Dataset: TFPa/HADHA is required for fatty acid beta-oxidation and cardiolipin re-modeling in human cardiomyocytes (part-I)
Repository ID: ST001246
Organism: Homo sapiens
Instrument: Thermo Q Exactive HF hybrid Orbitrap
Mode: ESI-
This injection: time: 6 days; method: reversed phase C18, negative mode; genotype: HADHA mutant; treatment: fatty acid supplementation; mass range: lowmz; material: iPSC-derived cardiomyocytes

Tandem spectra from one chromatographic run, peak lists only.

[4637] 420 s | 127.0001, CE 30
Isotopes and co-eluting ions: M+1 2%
73.710 100
109.414 100
123.051 96
79.732 87

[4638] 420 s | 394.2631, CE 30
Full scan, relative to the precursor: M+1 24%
217.535 100
217.555 70
386.111 48
74.338 48
211.541 48
85.541 44
71.461 42

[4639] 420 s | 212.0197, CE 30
148.112 100
146.096 48
92.049 31
141.001 30
156.011 22
136.043 22
134.027 5

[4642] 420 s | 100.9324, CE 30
100.932 100
99.925 73

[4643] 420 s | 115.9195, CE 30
115.919 100
89.013 46
99.925 23

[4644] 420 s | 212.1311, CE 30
148.112 100
146.097 46
141.001 32
92.049 30
156.012 21
136.043 19
134.027 6

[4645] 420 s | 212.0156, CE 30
148.112 100
146.097 47
141.000 32
92.049 32
136.043 24
156.012 21
212.012 8

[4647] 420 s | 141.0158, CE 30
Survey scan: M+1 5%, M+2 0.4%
141.019 100
88.381 78
105.843 78
137.539 76
99.474 69

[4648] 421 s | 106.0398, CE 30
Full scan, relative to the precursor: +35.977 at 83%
106.040 100
88.706 2

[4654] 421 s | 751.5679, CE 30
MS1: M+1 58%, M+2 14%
115.920 100
158.975 50
100.932 34

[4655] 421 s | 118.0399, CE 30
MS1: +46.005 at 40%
118.040 100
91.029 41
100.924 10

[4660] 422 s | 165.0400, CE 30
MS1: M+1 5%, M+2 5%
149.009 100
165.040 23
74.990 4

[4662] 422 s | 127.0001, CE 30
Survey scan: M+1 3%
73.765 100
99.969 96

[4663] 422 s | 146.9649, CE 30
117.800 100
132.752 98
133.443 95
129.853 94
78.725 84

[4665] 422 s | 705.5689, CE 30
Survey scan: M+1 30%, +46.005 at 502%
645.515 100
627.520 80
590.943 14
306.852 13
314.848 10
91.894 9
116.928 9
81.878 9
123.928 9

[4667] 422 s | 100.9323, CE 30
100.932 100
99.925 69

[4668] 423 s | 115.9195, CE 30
115.920 100
89.013 90
99.925 12

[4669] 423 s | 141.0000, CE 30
114.009 100
101.917 91

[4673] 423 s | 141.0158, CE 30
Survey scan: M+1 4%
141.019 100
98.176 66

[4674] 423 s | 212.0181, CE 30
148.112 100
146.096 42
141.001 28
92.049 28
156.011 22
136.043 20

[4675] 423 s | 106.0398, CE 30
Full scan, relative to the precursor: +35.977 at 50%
106.040 100
74.168 3

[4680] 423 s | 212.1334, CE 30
148.112 100
146.096 42
141.000 30
92.049 30
136.043 22
156.011 21
212.136 7

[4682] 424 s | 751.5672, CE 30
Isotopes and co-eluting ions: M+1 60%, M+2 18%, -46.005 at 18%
115.920 100
158.975 45
100.932 38

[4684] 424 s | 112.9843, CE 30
81.189 100
94.206 85

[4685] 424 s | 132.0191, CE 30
77.013 100
91.029 43

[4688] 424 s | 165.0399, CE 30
149.009 100
165.040 31

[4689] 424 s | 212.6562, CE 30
148.112 100
149.116 66
146.097 45
141.000 41
92.049 36
136.043 30
147.100 29
156.011 28
142.004 12
93.053 11
157.015 6
134.027 5
93.033 5
137.046 5

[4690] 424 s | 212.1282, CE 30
148.112 100
146.096 45
92.049 33
141.001 30
136.043 20
156.011 19

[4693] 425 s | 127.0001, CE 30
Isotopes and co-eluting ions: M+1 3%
88.121 100
108.698 98
124.834 83

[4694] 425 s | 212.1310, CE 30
148.112 100
146.096 42
141.000 33
92.049 27
136.043 24
156.011 15
